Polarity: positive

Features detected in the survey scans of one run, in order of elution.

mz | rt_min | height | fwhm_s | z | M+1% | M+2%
536.508 | 16.56 | 2.6e1 | 9 | - | - | -
650.656 | 16.56 | 2.5e1 | 3 | - | - | -
629.578 | 16.56 | 1.5e1 | 4 | - | - | -
684.653 | 16.56 | 1.1e1 | 7 | - | - | -
182.191 | 16.57 | 2.6e1 | 5 | - | - | -
595.603 | 16.57 | 1.9e1 | 4 | - | - | -
229.139 | 16.57 | 1.4e1 | 5 | - | - | -
447.369 | 16.57 | 5.1e0 | 4 | - | - | -
552.554 | 16.58 | 3.1e1 | 3 | - | - | -
637.651 | 16.58 | 1.8e1 | 4 | - | - | -
407.332 | 16.58 | 1.3e1 | 5 | - | - | -
129.991 | 16.58 | 1.2e1 | 4 | - | - | -
539.532 | 16.59 | 1.4e1 | 5 | - | - | -
619.443 | 16.59 | 1.4e1 | 4 | - | - | -
513.523 | 16.59 | 7.6e0 | 4 | - | - | -
610.614 | 16.60 | 2.8e1 | 2 | - | - | -
596.601 | 16.60 | 2.3e1 | 3 | - | - | -
443.347 | 16.60 | 1.9e1 | 3 | - | - | -
603.564 | 16.60 | 1.6e1 | 7 | - | - | -
504.443 | 16.60 | 1.0e1 | 5 | - | - | -
112.521 | 16.60 | 8.1e0 | 6 | - | - | -
171.146 | 16.61 | 1.2e1 | 9 | - | - | -
620.602 | 16.62 | 3.0e1 | 3 | - | - | -
630.583 | 16.62 | 2.3e1 | 6 | - | - | -
406.331 | 16.62 | 2.3e1 | 11 | - | - | -
498.501 | 16.62 | 1.2e1 | 4 | - | - | -
554.565 | 16.63 | 2.9e1 | 6 | - | - | -
616.564 | 16.63 | 2.9e1 | 7 | - | - | -
582.591 | 16.63 | 2.6e1 | 8 | - | - | -
642.599 | 16.63 | 2.1e1 | 7 | - | - | -
136.023 | 16.63 | 1.2e1 | 5 | - | - | -
158.964 | 16.63 | 1.2e1 | 6 | - | - | -
611.516 | 16.63 | 9.5e0 | 4 | - | - | -
568.574 | 16.63 | 3.8e1 | 6 | - | - | -
607.598 | 16.63 | 2.8e1 | 9 | - | - | -
574.541 | 16.63 | 2.3e1 | 6 | - | - | -
658.642 | 16.63 | 1.8e1 | 3 | - | - | -
141.962 | 16.63 | 1.5e1 | 9 | - | - | -
601.551 | 16.64 | 1.8e1 | 4 | - | - | -
704.723 | 16.64 | 1.5e1 | 3 | - | - | -
171.150 | 16.64 | 1.1e1 | 4 | - | - | -
677.667 | 16.64 | 8.7e0 | 6 | - | - | -
280.166 | 16.65 | 1.9e1 | 3 | - | - | -
355.283 | 16.65 | 1.7e1 | 3 | - | - | -
112.084 | 16.65 | 1.2e1 | 7 | - | - | -
632.609 | 16.66 | 2.9e1 | 4 | - | - | -
588.543 | 16.66 | 2.1e1 | 6 | - | - | -
593.589 | 16.67 | 2.3e1 | 4 | - | - | -
217.108 | 16.67 | 2.0e1 | 6 | - | - | -
561.508 | 16.67 | 1.5e1 | 4 | - | - | -
437.320 | 16.67 | 1.4e1 | 4 | - | - | -
129.994 | 16.67 | 1.1e1 | 5 | - | - | -
143.954 | 16.68 | 1.4e1 | 5 | - | - | -
592.569 | 16.68 | 3.9e1 | 5 | - | - | -
590.555 | 16.68 | 3.1e1 | 7 | - | - | -
399.315 | 16.68 | 2.1e1 | 11 | - | - | -
170.100 | 16.68 | 1.5e1 | 3 | - | - | -
157.086 | 16.68 | 1.4e1 | 11 | - | - | -
686.654 | 16.68 | 1.4e1 | 4 | - | - | -
416.384 | 16.68 | 1.0e1 | 3 | - | - | -
564.550 | 16.69 | 2.9e1 | 5 | - | - | -
631.591 | 16.69 | 1.4e1 | 3 | - | - | -
149.933 | 16.69 | 1.3e1 | 3 | - | - | -
111.091 | 16.69 | 4.1e0 | 3 | - | - | -
603.553 | 16.70 | 3.1e1 | 7 | - | - | -
534.494 | 16.70 | 2.0e1 | 9 | - | - | -
496.502 | 16.70 | 1.3e1 | 5 | - | - | -
585.502 | 16.70 | 1.2e1 | 3 | - | - | -
112.120 | 16.70 | 4.9e0 | 6 | - | - | -
602.567 | 16.71 | 2.3e1 | 6 | - | - | -
548.516 | 16.71 | 2.0e1 | 3 | - | - | -
525.523 | 16.71 | 1.2e1 | 5 | - | - | -
590.569 | 16.72 | 3.1e1 | 5 | - | - | -
577.554 | 16.72 | 2.1e1 | 5 | - | - | -
563.549 | 16.72 | 1.7e1 | 5 | - | - | -
112.020 | 16.72 | 1.7e1 | 3 | - | - | -
142.991 | 16.72 | 6.0e0 | 5 | - | - | -
102.128 | 16.73 | 4.0e1 | 28 | - | - | -
146.980 | 16.73 | 3.9e1 | 3 | - | - | -
591.557 | 16.73 | 2.4e1 | 4 | - | - | -
688.699 | 16.73 | 1.5e1 | 6 | - | - | -
656.618 | 16.73 | 1.4e1 | 6 | - | - | -
571.498 | 16.73 | 1.3e1 | 5 | - | - | -
100.513 | 16.73 | 6.1e0 | 6 | - | - | -
654.571 | 16.74 | 1.6e1 | 4 | - | - | -
565.516 | 16.74 | 1.5e1 | 4 | - | - | -
273.170 | 16.74 | 3.5e1 | 10 | - | - | -
103.955 | 16.74 | 2.2e1 | 4 | - | - | -
415.262 | 16.74 | 1.7e1 | 4 | - | - | -
559.484 | 16.74 | 1.2e1 | 5 | - | - | -
185.115 | 16.74 | 8.1e0 | 3 | - | - | -
610.618 | 16.75 | 3.1e1 | 6 | - | - | -
552.544 | 16.75 | 3.0e1 | 7 | - | - | -
406.325 | 16.75 | 2.5e1 | 7 | - | - | -
488.386 | 16.75 | 8.0e0 | 5 | - | - | -
620.611 | 16.76 | 3.4e1 | 3 | - | - | -
182.194 | 16.76 | 2.8e1 | 5 | - | - | -
576.531 | 16.76 | 2.8e1 | 3 | - | - | -
650.646 | 16.76 | 2.6e1 | 5 | - | - | -
674.657 | 16.76 | 1.1e1 | 3 | - | - | -
606.597 | 16.77 | 3.7e1 | 4 | - | - | -
579.557 | 16.77 | 2.5e1 | 4 | - | - | -
621.613 | 16.77 | 2.5e1 | 3 | - | - | -
540.541 | 16.77 | 2.2e1 | 3 | - | - | -
539.514 | 16.77 | 1.4e1 | 3 | - | - | -
598.504 | 16.77 | 8.1e0 | 5 | - | - | -
146.983 | 16.78 | 3.9e1 | 6 | - | - | -
624.625 | 16.78 | 2.9e1 | 4 | - | - | -
103.958 | 16.78 | 2.4e1 | 4 | - | - | -
608.595 | 16.79 | 3.6e1 | 4 | - | - | -
660.623 | 16.79 | 3.0e1 | 5 | - | - | -
217.101 | 16.79 | 2.5e1 | 5 | - | - | -
621.621 | 16.79 | 2.4e1 | 4 | - | - | -
551.538 | 16.79 | 1.9e1 | 4 | - | - | -
112.089 | 16.79 | 1.5e1 | 6 | - | - | -
136.025 | 16.79 | 1.2e1 | 7 | - | - | -
498.511 | 16.79 | 8.1e0 | 3 | - | - | -
630.599 | 16.79 | 2.6e1 | 2 | - | - | -
215.129 | 16.79 | 2.2e1 | 7 | - | - | -
487.371 | 16.79 | 1.5e1 | 4 | - | - | -
643.584 | 16.79 | 1.5e1 | 6 | - | - | -
112.015 | 16.79 | 1.4e1 | 4 | - | - | -
250.178 | 16.80 | 1.5e1 | 4 | - | - | -
147.932 | 16.80 | 1.1e1 | 3 | - | - | -
519.136 | 16.80 | 6.1e0 | 4 | - | - | -
624.643 | 16.81 | 2.4e1 | 4 | - | - | -
170.098 | 16.81 | 1.4e1 | 5 | - | - | -
129.987 | 16.81 | 1.4e1 | 3 | - | - | -
612.518 | 16.81 | 1.1e1 | 3 | - | - | -
751.516 | 16.81 | 6.1e0 | 4 | - | - | -
580.582 | 16.82 | 3.5e1 | 6 | - | - | -
543.124 | 16.82 | 1.7e1 | 4 | - | - | -
520.493 | 16.82 | 1.3e1 | 5 | - | - | -
592.580 | 16.83 | 3.7e1 | 20 | - | - | -
564.549 | 16.83 | 3.2e1 | 6 | - | - | -
538.534 | 16.83 | 2.8e1 | 5 | - | - | -
596.617 | 16.83 | 2.5e1 | 2 | - | - | -
522.497 | 16.83 | 1.8e1 | 6 | - | - | -
374.303 | 16.83 | 4.1e0 | 5 | - | - | -
550.528 | 16.84 | 3.1e1 | 12 | - | - | -
565.541 | 16.84 | 2.5e1 | 3 | - | - | -
662.660 | 16.84 | 2.4e1 | 9 | - | - | -
603.556 | 16.84 | 2.2e1 | 5 | - | - | -
524.519 | 16.85 | 2.2e1 | 5 | - | - | -
643.624 | 16.85 | 1.1e1 | 5 | - | - | -
694.602 | 16.85 | 8.9e0 | 5 | - | - | -
273.168 | 16.85 | 3.9e1 | 7 | - | - | -
605.576 | 16.85 | 2.1e1 | 10 | - | - | -
595.489 | 16.85 | 1.1e1 | 5 | - | - | -
692.698 | 16.86 | 2.0e1 | 4 | - | - | -
355.283 | 16.86 | 1.6e1 | 4 | - | - | -
657.597 | 16.86 | 7.1e0 | 3 | - | - | -
141.958 | 16.86 | 6.1e0 | 6 | - | - | -
606.586 | 16.87 | 3.1e1 | 3 | - | - | -
392.293 | 16.87 | 1.8e1 | 7 | - | - | -
147.937 | 16.87 | 1.5e1 | 8 | - | - | -
506.457 | 16.87 | 1.2e1 | 3 | - | - | -
424.355 | 16.87 | 5.1e0 | 4 | - | - | -
580.569 | 16.88 | 3.9e1 | 3 | - | - | -
630.586 | 16.88 | 2.6e1 | 7 | - | - | -
554.563 | 16.88 | 2.3e1 | 8 | - | - | -
658.617 | 16.89 | 1.9e1 | 5 | - | - | -
642.574 | 16.89 | 1.7e1 | 4 | - | - | -
645.595 | 16.89 | 1.4e1 | 4 | - | - | -
618.591 | 16.90 | 3.4e1 | 7 | - | - | -
112.090 | 16.90 | 1.6e1 | 7 | - | - | -
257.139 | 16.90 | 1.3e1 | 5 | - | - | -
124.085 | 16.90 | 1.2e1 | 4 | - | - | -
694.728 | 16.90 | 1.1e1 | 7 | - | - | -
566.573 | 16.90 | 3.4e1 | 3 | - | - | -
621.612 | 16.90 | 2.1e1 | 6 | - | - | -
611.636 | 16.90 | 1.2e1 | 5 | - | - | -
732.725 | 16.90 | 6.1e0 | 4 | - | - | -
618.583 | 16.91 | 2.6e1 | 5 | - | - | -
646.619 | 16.91 | 2.3e1 | 3 | - | - | -
103.958 | 16.91 | 2.1e1 | 17 | - | - | -
105.957 | 16.91 | 1.1e1 | 8 | - | - | -
604.576 | 16.92 | 3.2e1 | 9 | - | - | -
601.539 | 16.92 | 1.9e1 | 5 | - | - | -
217.104 | 16.93 | 2.3e1 | 4 | - | - | -
129.992 | 16.93 | 2.1e1 | 6 | - | - | -
549.512 | 16.93 | 1.4e1 | 7 | - | - | -
720.723 | 16.93 | 1.3e1 | 5 | - | - | -
538.531 | 16.94 | 2.8e1 | 6 | - | - | -
522.486 | 16.95 | 2.5e1 | 3 | - | - | -
708.728 | 16.95 | 1.6e1 | 10 | - | - | -
633.600 | 16.95 | 1.5e1 | 4 | - | - | -
659.628 | 16.95 | 1.3e1 | 9 | - | - | -
608.615 | 16.95 | 3.5e1 | 6 | - | - | -
567.562 | 16.95 | 2.8e1 | 6 | - | - | -
226.959 | 16.95 | 1.2e1 | 3 | - | - | -
721.583 | 16.95 | 1.0e1 | 4 | - | - | -
484.507 | 16.95 | 6.5e0 | 8 | - | - | -
606.595 | 16.96 | 3.8e1 | 8 | - | - | -
703.689 | 16.96 | 9.4e0 | 5 | - | - | -
580.575 | 16.97 | 3.2e1 | 4 | - | - | -
551.405 | 16.97 | 5.1e0 | 5 | - | - | -
552.539 | 16.98 | 2.9e1 | 3 | - | - | -
536.527 | 16.98 | 2.3e1 | 2 | - | - | -
102.092 | 16.98 | 1.2e1 | 3 | - | - | -
198.187 | 16.98 | 1.1e1 | 3 | - | - | -
341.349 | 16.99 | 2.8e1 | 5 | - | - | -
626.537 | 16.99 | 9.1e0 | 4 | - | - | -
678.681 | 17.00 | 3.8e1 | 11 | - | - | -
175.149 | 17.00 | 3.1e1 | 3 | - | - | -
603.559 | 17.00 | 2.6e1 | 5 | - | - | -
374.304 | 17.00 | 2.4e1 | 4 | - | - | -
927.243 | 17.00 | 1.3e1 | 5 | - | - | -
604.582 | 17.01 | 3.0e1 | 4 | - | - | -
267.182 | 17.01 | 2.4e1 | 3 | - | - | -
585.506 | 17.01 | 2.1e1 | 5 | - | - | -
547.497 | 17.01 | 1.7e1 | 6 | - | - | -
611.525 | 17.01 | 1.3e1 | 4 | - | - | -
557.516 | 17.01 | 8.1e0 | 4 | - | - | -
343.157 | 17.01 | 1.2e1 | 3 | - | - | -
628.570 | 17.02 | 1.8e1 | 7 | - | - | -
136.026 | 17.02 | 1.2e1 | 4 | - | - | -
509.481 | 17.03 | 1.3e1 | 5 | - | - | -
568.576 | 17.04 | 3.7e1 | 7 | - | - | -
610.621 | 17.04 | 2.9e1 | 5 | - | - | -
553.547 | 17.04 | 2.4e1 | 6 | - | - | -
635.628 | 17.04 | 1.9e1 | 7 | - | - | -
573.510 | 17.04 | 1.5e1 | 4 | - | - | -
111.022 | 17.04 | 1.3e1 | 6 | - | - | -
555.578 | 17.04 | 1.3e1 | 3 | - | - | -
577.536 | 17.05 | 2.4e1 | 4 | - | - | -
706.714 | 17.05 | 1.8e1 | 4 | - | - | -
496.476 | 17.05 | 1.5e1 | 6 | - | - | -
528.543 | 17.05 | 1.2e1 | 5 | - | - | -
487.360 | 17.06 | 3.3e1 | 9 | - | - | -
443.339 | 17.06 | 3.2e1 | 4 | - | - | -
674.642 | 17.06 | 2.5e1 | 4 | - | - | -
512.509 | 17.06 | 2.3e1 | 6 | - | - | -
587.515 | 17.06 | 2.2e1 | 5 | - | - | -
495.480 | 17.06 | 8.1e0 | 4 | - | - | -
393.305 | 17.06 | 1.9e1 | 6 | - | - | -
112.092 | 17.06 | 1.7e1 | 6 | - | - | -
684.654 | 17.06 | 1.7e1 | 7 | - | - | -
667.587 | 17.06 | 9.1e0 | 3 | - | - | -
646.619 | 17.07 | 3.9e1 | 8 | - | - | -
702.680 | 17.07 | 3.2e1 | 2 | - | - | -
229.141 | 17.07 | 2.1e1 | 3 | - | - | -
414.268 | 17.07 | 1.5e1 | 4 | - | - | -
588.554 | 17.08 | 3.1e1 | 6 | - | - | -
672.635 | 17.08 | 2.5e1 | 6 | - | - | -
569.587 | 17.08 | 2.3e1 | 7 | - | - | -
111.018 | 17.08 | 2.0e1 | 5 | - | - | -
602.560 | 17.09 | 3.5e1 | 8 | - | - | -
664.677 | 17.09 | 3.2e1 | 5 | - | - | -
562.533 | 17.09 | 3.1e1 | 7 | - | - | -
609.606 | 17.09 | 2.9e1 | 5 | - | - | -
534.490 | 17.09 | 2.2e1 | 4 | - | - | -
589.543 | 17.09 | 2.2e1 | 6 | - | - | -
689.675 | 17.09 | 1.9e1 | 3 | - | - | -
536.512 | 17.10 | 3.2e1 | 7 | - | - | -
586.533 | 17.10 | 2.5e1 | 6 | - | - | -
472.481 | 17.10 | 1.0e1 | 5 | - | - | -
685.645 | 17.10 | 8.7e0 | 5 | - | - | -
273.171 | 17.11 | 3.9e1 | 13 | - | - | -
638.637 | 17.11 | 3.9e1 | 5 | - | - | -
340.346 | 17.11 | 2.3e1 | 3 | - | - | -
173.077 | 17.11 | 1.2e1 | 3 | - | - | -
552.548 | 17.12 | 3.7e1 | 3 | - | - | -
391.290 | 17.12 | 3.6e1 | 8 | - | - | -
596.599 | 17.12 | 3.5e1 | 5 | - | - | -
399.316 | 17.12 | 3.4e1 | 3 | - | - | -
579.570 | 17.12 | 3.0e1 | 8 | - | - | -
700.652 | 17.12 | 2.3e1 | 5 | - | - | -
560.506 | 17.12 | 1.9e1 | 5 | - | - | -
506.478 | 17.12 | 1.9e1 | 5 | - | - | -
663.656 | 17.12 | 1.7e1 | 4 | - | - | -
582.600 | 17.12 | 3.3e1 | 7 | - | - | -
441.305 | 17.12 | 2.4e1 | 4 | - | - | -
649.670 | 17.12 | 1.4e1 | 5 | - | - | -
742.502 | 17.13 | 2.4e1 | 5 | - | - | -
704.707 | 17.13 | 2.3e1 | 3 | - | - | -
593.570 | 17.14 | 3.7e1 | 6 | - | - | -
538.541 | 17.14 | 3.2e1 | 7 | - | - | -
250.183 | 17.14 | 2.0e1 | 4 | - | - | -
498.492 | 17.14 | 1.4e1 | 4 | - | - | -
182.189 | 17.15 | 4.0e1 | 7 | - | - | -
576.548 | 17.15 | 3.9e1 | 5 | - | - | -
692.681 | 17.15 | 3.3e1 | 3 | - | - | -
747.531 | 17.15 | 3.1e1 | 3 | 1 | 71 | -
559.493 | 17.15 | 1.9e1 | 6 | - | - | -
170.098 | 17.15 | 1.4e1 | 10 | - | - | -
569.463 | 17.15 | 1.3e1 | 3 | - | - | -
581.582 | 17.16 | 2.8e1 | 4 | - | - | -
687.463 | 17.16 | 1.9e1 | 5 | - | - | -
675.656 | 17.16 | 1.6e1 | 5 | - | - | -
479.428 | 17.16 | 1.0e1 | 6 | - | - | -
487.365 | 17.17 | 2.7e1 | 4 | - | - | -
545.476 | 17.17 | 1.6e1 | 9 | - | - | -
443.339 | 17.17 | 3.9e1 | 3 | - | - | -
644.606 | 17.17 | 3.3e1 | 10 | - | - | -
551.520 | 17.17 | 2.9e1 | 5 | - | - | -
645.621 | 17.17 | 2.5e1 | 6 | - | - | -
571.487 | 17.17 | 2.2e1 | 3 | - | - | -
510.492 | 17.17 | 2.1e1 | 5 | - | - | -
623.624 | 17.17 | 1.9e1 | 4 | - | - | -
511.477 | 17.17 | 1.3e1 | 6 | - | - | -
149.934 | 17.17 | 1.3e1 | 7 | - | - | -
554.562 | 17.18 | 3.8e1 | 10 | - | - | -
548.514 | 17.18 | 3.0e1 | 6 | - | - | -
508.485 | 17.18 | 2.1e1 | 5 | - | - | -
687.671 | 17.18 | 1.2e1 | 6 | - | - | -
234.966 | 17.18 | 1.0e1 | 3 | - | - | -
650.645 | 17.19 | 3.9e1 | 7 | - | - | -
674.651 | 17.19 | 3.3e1 | 6 | - | - | -
400.316 | 17.19 | 1.8e1 | 5 | - | - | -
468.456 | 17.19 | 1.2e1 | 6 | - | - | -
560.509 | 17.20 | 2.8e1 | 9 | - | - | -
105.957 | 17.20 | 1.2e1 | 16 | - | - | -
568.568 | 17.21 | 3.6e1 | 6 | - | - | -
644.616 | 17.21 | 3.1e1 | 7 | - | - | -
635.622 | 17.21 | 2.6e1 | 4 | - | - | -
102.091 | 17.21 | 2.2e1 | 10 | - | - | -
684.208 | 17.22 | 3.2e1 | 10 | - | - | -
570.473 | 17.22 | 2.7e1 | 9 | - | - | -
688.683 | 17.22 | 2.2e1 | 4 | - | - | -
103.958 | 17.22 | 2.2e1 | 7 | - | - | -
700.220 | 17.22 | 2.2e1 | 8 | - | - | -
646.638 | 17.23 | 3.9e1 | 3 | - | - | -
698.229 | 17.23 | 3.1e1 | 7 | - | - | -
591.559 | 17.23 | 2.8e1 | 7 | - | - | -
714.672 | 17.23 | 1.7e1 | 7 | - | - | -
570.605 | 17.23 | 1.6e1 | 6 | - | - | -
708.724 | 17.23 | 1.6e1 | 5 | - | - | -
621.601 | 17.23 | 2.5e1 | 7 | - | - | -
504.461 | 17.24 | 1.0e1 | 4 | - | - | -
636.640 | 17.25 | 4.0e1 | 5 | - | - | -
602.560 | 17.25 | 3.6e1 | 9 | - | - | -
684.196 | 17.25 | 3.4e1 | 6 | - | - | -
355.286 | 17.26 | 3.7e1 | 12 | 1 | 30 | -
619.606 | 17.26 | 2.2e1 | 5 | - | - | -
525.520 | 17.26 | 2.0e1 | 5 | - | - | -
546.502 | 17.26 | 2.0e1 | 6 | - | - | -
421.332 | 17.26 | 1.8e1 | 10 | - | - | -
730.709 | 17.26 | 1.2e1 | 5 | - | - | -
593.566 | 17.27 | 3.8e1 | 3 | - | - | -
576.555 | 17.27 | 3.6e1 | 5 | - | - | -
217.111 | 17.27 | 2.7e1 | 4 | - | - | -
543.451 | 17.27 | 1.7e1 | 5 | - | - | -
630.586 | 17.28 | 3.3e1 | 8 | - | - | -
666.685 | 17.28 | 2.9e1 | 5 | - | - | -
682.632 | 17.28 | 2.4e1 | 6 | - | - | -
444.350 | 17.28 | 1.8e1 | 3 | - | - | -
112.085 | 17.28 | 1.7e1 | 20 | - | - | -
520.487 | 17.28 | 1.7e1 | 6 | - | - | -
638.660 | 17.28 | 3.3e1 | 4 | - | - | -
601.545 | 17.28 | 2.5e1 | 5 | - | - | -
506.473 | 17.28 | 1.5e1 | 4 | - | - | -
564.558 | 17.29 | 3.7e1 | 6 | - | - | -
646.621 | 17.29 | 3.7e1 | 3 | - | - | -
644.599 | 17.29 | 3.7e1 | 7 | - | - | -
581.572 | 17.29 | 3.5e1 | 14 | - | - | -
603.562 | 17.29 | 2.5e1 | 3 | - | - | -
544.484 | 17.29 | 1.6e1 | 3 | - | - | -
124.091 | 17.29 | 1.3e1 | 3 | - | - | -
111.023 | 17.29 | 9.9e0 | 6 | - | - | -
486.488 | 17.29 | 9.1e0 | 6 | - | - | -
536.518 | 17.30 | 3.3e1 | 4 | - | - | -
671.623 | 17.30 | 1.4e1 | 5 | - | - | -
532.378 | 17.30 | 1.4e1 | 4 | - | - | -
638.646 | 17.31 | 4.0e1 | 11 | - | - | -
590.560 | 17.31 | 3.8e1 | 7 | - | - | -
692.693 | 17.31 | 2.9e1 | 5 | - | - | -
688.665 | 17.31 | 2.6e1 | 7 | - | - | -
510.499 | 17.31 | 2.4e1 | 8 | - | - | -
535.508 | 17.31 | 2.3e1 | 4 | - | - | -
444.343 | 17.31 | 1.8e1 | 4 | - | - | -
173.078 | 17.31 | 1.4e1 | 9 | - | - | -
442.307 | 17.31 | 1.2e1 | 3 | - | - | -
595.597 | 17.32 | 2.9e1 | 9 | - | - | -
672.635 | 17.32 | 2.3e1 | 4 | - | - | -
615.548 | 17.32 | 1.6e1 | 4 | - | - | -
565.539 | 17.33 | 3.3e1 | 11 | - | - | -
673.622 | 17.33 | 2.0e1 | 5 | - | - | -
631.585 | 17.34 | 2.6e1 | 7 | - | - | -
561.505 | 17.34 | 2.1e1 | 4 | - | - | -
698.668 | 17.34 | 2.0e1 | 4 | - | - | -
521.466 | 17.34 | 1.8e1 | 6 | - | - | -
559.516 | 17.34 | 1.7e1 | 6 | - | - | -
157.079 | 17.34 | 9.4e0 | 3 | - | - | -
637.641 | 17.34 | 2.4e1 | 9 | - | - | -
522.494 | 17.34 | 2.3e1 | 7 | - | - | -
406.332 | 17.34 | 2.1e1 | 9 | - | - | -
527.434 | 17.34 | 1.4e1 | 4 | - | - | -
637.506 | 17.34 | 7.9e0 | 3 | - | - | -
265.964 | 17.35 | 3.4e1 | 15 | - | - | -
575.415 | 17.35 | 2.3e1 | 8 | - | - | -
643.581 | 17.35 | 1.7e1 | 5 | - | - | -
401.934 | 17.35 | 1.0e1 | 4 | - | - | -
606.602 | 17.36 | 4.0e1 | 4 | - | - | -
339.344 | 17.36 | 3.2e1 | 4 | - | - | -
102.091 | 17.36 | 1.8e1 | 6 | - | - | -
718.732 | 17.36 | 1.6e1 | 4 | - | - | -
701.675 | 17.36 | 1.5e1 | 3 | - | - | -
147.938 | 17.36 | 1.4e1 | 4 | - | - | -
197.981 | 17.36 | 8.4e0 | 4 | - | - | -
